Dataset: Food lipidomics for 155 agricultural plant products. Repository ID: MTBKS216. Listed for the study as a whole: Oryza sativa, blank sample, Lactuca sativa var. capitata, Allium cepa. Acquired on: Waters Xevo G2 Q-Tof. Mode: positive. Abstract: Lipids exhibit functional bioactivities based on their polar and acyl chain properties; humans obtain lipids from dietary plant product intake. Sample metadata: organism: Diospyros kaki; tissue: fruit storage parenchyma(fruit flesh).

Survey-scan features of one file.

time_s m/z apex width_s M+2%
14 365.105 5.0e4 7 4
14 360.147 6.1e3 6 -
14 325.112 5.3e3 7 -
14 205.107 2.9e3 6 -
14 303.086 1.6e3 6 -
14 707.222 9.6e2 8 -
14 115.035 9.6e2 7 -
17 203.052 6.3e4 6 -
17 217.068 4.8e4 6 -
17 381.079 1.8e4 5 -
17 127.038 1.7e4 7 -
17 145.049 1.3e4 7 -
17 189.039 1.1e4 7 -
17 180.087 1.1e4 7 -
17 247.043 1.0e4 6 -
17 289.090 9.1e3 6 -
17 291.046 8.3e3 6 -
17 163.060 4.9e3 7 -
17 198.096 4.7e3 6 -
17 276.079 3.1e3 7 -
17 235.082 2.5e3 6 -
17 143.033 2.1e3 6 -
17 187.094 1.5e3 8 -
17 161.043 1.4e3 7 -
17 207.053 1.0e3 7 -
17 205.068 1.0e3 8 -
26 171.147 9.5e2 3 -
26 190.958 8.5e2 2 -
33 249.205 1.0e3 6 -
36 249.208 1.2e3 2 -
38 170.128 8.8e2 2 -
47 267.186 9.6e2 3 -
48 147.930 9.1e2 3 -
51 288.290 9.5e2 3 -
54 171.146 9.7e2 2 -
54 288.285 8.6e2 3 -
60 147.931 1.0e3 8 -
61 188.955 1.1e3 4 -
66 190.961 8.5e2 2 -
69 149.932 1.2e3 1 -
